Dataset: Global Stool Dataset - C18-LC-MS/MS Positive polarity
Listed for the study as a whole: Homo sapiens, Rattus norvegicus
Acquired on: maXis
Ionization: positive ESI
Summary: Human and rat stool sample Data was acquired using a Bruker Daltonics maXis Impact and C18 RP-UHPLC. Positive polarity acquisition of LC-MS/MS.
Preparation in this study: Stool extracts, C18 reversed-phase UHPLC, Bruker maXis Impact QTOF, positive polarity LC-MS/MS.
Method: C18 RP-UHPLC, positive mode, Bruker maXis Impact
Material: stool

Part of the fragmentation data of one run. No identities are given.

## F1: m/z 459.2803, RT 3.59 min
peak	mz	RA
1	129.101	10
2	133.085	100
3	136.074	9
4	177.112	46
5	178.113	10
6	201.122	21
7	229.123	13
8	421.102	11
9	439.112	25
10	440.113	12

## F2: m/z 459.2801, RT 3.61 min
peak	mz	RA
1	133.085	100
2	136.076	20
3	138.089	23
4	177.112	45
5	201.123	25
6	215.136	26
7	299.102	34
8	421.101	39
9	439.111	65
10	457.124	23

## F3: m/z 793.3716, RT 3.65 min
peak	mz	RA
1	136.076	12
2	171.113	15
3	199.107	44
4	244.092	49
5	294.179	17
6	369.211	11
7	387.222	100
8	388.227	22
9	407.156	11
10	550.288	15

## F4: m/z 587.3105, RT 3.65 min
peak	mz	RA
1	120.081	74
2	129.101	35
3	130.086	35
4	147.112	55
5	215.137	41
6	233.164	81
7	429.159	38
8	457.235	100
9	457.738	39
10	557.224	38

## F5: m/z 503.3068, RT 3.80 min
peak	mz	RA
1	120.079	22
2	129.102	31
3	130.063	31
4	133.086	100
5	171.111	20
6	173.127	25
7	177.111	26
8	225.126	21
9	251.091	85
10	254.150	18

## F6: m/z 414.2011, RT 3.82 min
peak	mz	RA
1	138.091	58
2	168.064	14
3	200.069	25
4	255.112	44
5	260.090	60
6	262.119	14
7	273.122	100
8	274.125	21
9	277.117	26
10	377.076	17

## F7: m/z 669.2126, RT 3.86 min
peak	mz	RA
1	353.076	48
2	354.081	13
3	371.086	100
4	372.088	26
5	377.076	13
6	383.086	12
7	395.087	22
8	413.096	32
9	431.108	23
10	449.118	47

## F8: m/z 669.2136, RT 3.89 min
peak	mz	RA
1	353.077	57
2	354.080	13
3	371.087	100
4	372.092	20
5	383.085	11
6	395.087	19
7	413.098	26
8	431.107	22
9	449.119	45
10	625.275	17

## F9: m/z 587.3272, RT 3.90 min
peak	mz	RA
1	99.045	18
2	111.044	14
3	120.080	19
4	133.085	50
5	155.070	43
6	177.111	20
7	197.127	20
8	263.138	17
9	457.234	23
10	585.288	100

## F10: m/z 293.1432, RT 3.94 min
peak	mz	RA
1	114.091	56
2	123.044	75
3	145.017	50
4	163.027	61
5	189.045	87
6	207.055	84
7	233.068	100
8	271.130	83
9	277.093	56
10	293.142	85

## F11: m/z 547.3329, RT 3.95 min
peak	mz	RA
1	110.071	14
2	120.080	13
3	129.103	19
4	133.085	100
5	136.075	33
6	177.111	50
7	207.123	15
8	221.141	12
9	244.167	16
10	251.096	16

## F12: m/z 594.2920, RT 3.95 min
peak	mz	RA
1	127.087	24
2	141.102	21
3	155.081	36
4	226.118	43
5	263.138	86
6	264.142	24
7	320.160	83
8	401.181	23
9	488.250	100
10	489.252	38

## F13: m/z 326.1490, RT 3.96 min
peak	mz	RA
1	148.038	8
2	214.051	6
3	226.051	6
4	237.046	38
5	238.051	6
6	252.068	100
7	253.072	13
8	254.064	6
9	263.090	13
10	308.130	12

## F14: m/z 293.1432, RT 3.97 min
peak	mz	RA
1	110.068	37
2	123.042	44
3	161.062	41
4	163.024	36
5	185.092	38
6	189.040	59
7	233.069	100
8	271.129	48
9	274.082	58
10	293.144	54

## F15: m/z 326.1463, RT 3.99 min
peak	mz	RA
1	148.039	15
2	199.040	9
3	226.051	12
4	237.046	38
5	238.051	13
6	252.068	100
7	253.072	12
8	263.090	13
9	308.130	15
10	326.145	9

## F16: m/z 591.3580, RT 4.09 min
peak	mz	RA
1	110.069	15
2	120.080	18
3	131.070	15
4	133.086	100
5	136.074	16
6	153.104	16
7	166.051	16
8	177.112	58
9	213.119	16
10	215.140	16

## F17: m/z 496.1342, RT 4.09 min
peak	mz	RA
1	136.038	6
2	162.054	62
3	163.057	7
4	180.064	100
5	181.067	13
6	281.055	21
7	299.065	58
8	300.070	11
9	317.076	37
10	318.076	9

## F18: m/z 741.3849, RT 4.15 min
peak	mz	RA
1	133.084	3
2	136.074	4
3	180.101	3
4	302.148	4
5	343.159	3
6	415.224	3
7	447.104	4
8	462.175	3
9	526.046	3
10	741.383	100

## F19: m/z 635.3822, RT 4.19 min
peak	mz	RA
1	120.079	12
2	131.069	9
3	133.084	100
4	134.088	13
5	175.092	27
6	177.110	74
7	178.112	11
8	180.099	15
9	221.137	12
10	229.148	10

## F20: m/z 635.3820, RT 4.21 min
peak	mz	RA
1	120.080	16
2	131.069	13
3	133.085	100
4	134.090	16
5	177.111	47
6	180.104	18
7	201.124	14
8	226.118	15
9	317.113	17
10	318.116	12

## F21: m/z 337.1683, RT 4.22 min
peak	mz	RA
1	124.075	10
2	136.074	41
3	164.069	100
4	165.072	10
5	180.099	6
6	182.080	17
7	242.043	11
8	251.079	7
9	315.154	7
10	337.164	9

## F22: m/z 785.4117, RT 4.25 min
peak	mz	RA
1	133.086	3
2	177.113	4
3	199.178	5
4	227.174	5
5	229.152	4
6	244.130	3
7	383.187	3
8	456.240	4
9	556.310	3
10	785.411	100

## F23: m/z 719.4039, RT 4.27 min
peak	mz	RA
1	99.044	22
2	111.043	29
3	125.059	20
4	133.085	95
5	155.069	53
6	173.080	34
7	177.111	58
8	199.094	22
9	287.146	18
10	717.362	100

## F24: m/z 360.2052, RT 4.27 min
peak	mz	RA
1	99.044	12
2	133.085	14
3	162.054	100
4	180.065	49
5	189.041	10
6	207.053	15
7	233.068	19
8	251.080	12
9	277.093	15
10	337.167	15

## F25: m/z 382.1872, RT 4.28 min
peak	mz	RA
1	120.079	62
2	133.105	35
3	180.099	67
4	233.067	41
5	345.089	96
6	347.063	44
7	349.079	73
8	363.096	46
9	379.681	30
10	382.186	100

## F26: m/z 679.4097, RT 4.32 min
peak	mz	RA
1	120.082	20
2	133.086	100
3	136.075	19
4	177.111	65
5	178.118	16
6	180.102	25
7	215.139	22
8	294.105	15
9	303.171	21
10	677.254	18

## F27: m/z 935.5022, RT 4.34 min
peak	mz	RA
1	133.086	1
2	137.064	1
3	177.110	1
4	187.090	1
5	188.072	1
6	203.102	1
7	244.125	1
8	288.148	1
9	679.416	1
10	935.502	100

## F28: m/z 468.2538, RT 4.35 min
peak	mz	RA
1	136.037	46
2	299.101	52
3	317.113	55
4	412.055	66
5	430.066	100
6	430.098	76
7	431.104	39
8	448.078	74
9	448.113	65
10	449.114	42

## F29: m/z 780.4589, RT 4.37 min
peak	mz	RA
1	111.044	15
2	133.086	100
3	155.070	41
4	173.080	20
5	177.112	60
6	261.132	16
7	287.148	15
8	763.431	39
9	764.434	17
10	780.458	24

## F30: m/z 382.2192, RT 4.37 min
peak	mz	RA
1	99.044	52
2	111.043	38
3	122.064	27
4	133.085	38
5	155.070	28
6	180.101	100
7	260.124	44
8	347.068	45
9	347.102	84
10	365.110	69
